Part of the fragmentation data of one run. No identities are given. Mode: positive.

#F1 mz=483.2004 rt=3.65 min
mz_array: [83.048,102.069,161.063,173.092,177.107,180.097,193.118,200.074,215.020,241.061,250.089,267.123,277.157,281.157,284.173,299.058,302.175,325.072,347.167,349.121,351.099,398.111,446.299,463.154,481.182,481.279,481.313,483.198]
intensity_array: [0.03,0.03,0.04,0.04,0.05,0.06,0.05,0.03,0.05,0.03,0.05,0.05,0.05,0.03,0.03,0.03,0.04,0.04,0.07,0.04,0.03,0.03,0.04,0.03,0.06,0.04,0.04,1.00]

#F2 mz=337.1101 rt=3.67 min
mz_array: [116.066,160.109,197.010,209.080,228.045,231.080,249.075,277.170,305.279,311.083,335.183]
intensity_array: [0.08,0.05,0.09,0.05,0.08,0.05,0.05,0.06,0.06,0.06,1.00]

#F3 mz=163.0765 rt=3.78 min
mz_array: [77.041,78.041,91.053,99.044,105.033,136.934,137.050,139.985,149.064,161.084,163.075]
intensity_array: [0.05,0.02,0.02,0.02,0.74,0.02,0.03,0.03,0.03,0.03,1.00]

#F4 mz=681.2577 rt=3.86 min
mz_array: [81.031,149.097,181.048,219.057,243.130,296.078,304.111,337.104,338.108,365.137,366.143,373.090,376.140,432.092,445.097,465.131,469.071,475.154,492.282,533.403,572.167,577.534,660.054,671.033,673.272,673.423,675.365,681.256]
intensity_array: [0.05,0.05,0.09,0.04,0.04,0.07,0.05,0.58,0.19,1.00,0.15,0.05,0.04,0.06,0.05,0.06,0.06,0.05,0.04,0.05,0.05,0.05,0.05,0.08,0.05,0.05,0.07,0.16]

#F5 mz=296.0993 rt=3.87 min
mz_array: [90.113,105.034,107.085,108.906,115.007,123.044,137.092,151.072,162.087,162.989,163.074,179.000,197.014,200.077,212.029,215.024,223.134,225.140,238.104,251.059,267.092,273.147,276.120,277.122,285.069,288.122,294.178,296.100]
intensity_array: [0.04,0.21,0.05,0.05,0.05,0.10,0.03,0.04,0.04,0.04,0.13,0.06,0.08,0.04,0.04,0.08,0.04,0.04,0.06,0.05,0.05,0.04,0.06,0.07,0.05,0.04,0.07,1.00]

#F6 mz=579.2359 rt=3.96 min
mz_array: [160.988,181.050,182.049,197.011,215.023,249.077,261.110,262.114,267.097,295.084,311.060,313.097,325.096,337.106,338.108,339.111,341.066,341.115,355.121,357.135,358.082,358.137,460.175,460.679,461.173,461.675,462.173,462.685]
intensity_array: [0.05,0.44,0.06,0.05,0.11,0.07,0.23,0.11,0.05,0.07,0.07,0.05,0.05,0.35,0.35,0.13,0.05,0.31,0.06,0.22,0.14,0.09,1.00,0.52,0.17,0.11,0.07,0.05]

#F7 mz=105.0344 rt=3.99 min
mz_array: [77.037,95.049,105.034]
intensity_array: [0.12,0.12,1.00]

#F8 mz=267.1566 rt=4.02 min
mz_array: [105.035,116.994,133.055,136.929,147.121,154.940,159.097,163.075,176.099,189.127,197.013,205.071,206.128,215.021,221.161,224.080,225.042,244.047,247.087,249.143,259.123,263.046,267.157]
intensity_array: [0.11,0.04,0.06,0.05,0.04,0.05,0.06,0.08,0.05,0.06,0.05,0.05,0.07,0.09,0.04,0.05,0.05,0.04,0.03,0.04,0.08,0.04,1.00]

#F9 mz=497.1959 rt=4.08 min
mz_array: [133.102,259.095,261.063,261.109,262.114,317.140,437.176,497.201]
intensity_array: [0.03,0.03,0.03,1.00,0.15,0.04,0.05,0.23]

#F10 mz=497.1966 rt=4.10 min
mz_array: [95.045,147.117,149.061,157.102,175.110,182.987,197.018,198.994,259.096,260.105,261.056,261.109,262.111,263.118,264.102,271.018,303.079,317.133,377.156,395.110,437.177,438.193,451.125,495.109,497.197]
intensity_array: [0.03,0.02,0.02,0.06,0.03,0.02,0.02,0.02,0.05,0.03,0.04,1.00,0.10,0.03,0.02,0.02,0.03,0.02,0.03,0.03,0.05,0.03,0.03,0.03,0.33]

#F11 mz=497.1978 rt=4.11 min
mz_array: [139.075,175.108,235.139,257.119,258.276,259.094,260.095,261.110,262.044,262.113,263.108,308.168,317.138,320.136,334.092,337.116,340.409,348.669,377.165,378.161,382.180,436.171,437.179,451.237,467.163,482.182,495.158,497.199]
intensity_array: [0.03,0.05,0.06,0.03,0.03,0.27,0.05,1.00,0.03,0.13,0.04,0.03,0.14,0.04,0.03,0.04,0.03,0.03,0.06,0.03,0.03,0.04,0.09,0.03,0.03,0.04,0.03,0.92]

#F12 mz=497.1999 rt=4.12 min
mz_array: [117.071,259.040,259.093,260.098,261.109,262.112,317.134,377.153,437.177,495.220,497.198]
intensity_array: [0.03,0.03,1.00,0.10,0.44,0.05,0.02,0.02,0.04,0.02,0.25]

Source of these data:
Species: Homo sapiens
MS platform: maXis
This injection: material: feces
Study: Danone fermentation study
Tags: fecal, fermentation, fermented foods
MassIVE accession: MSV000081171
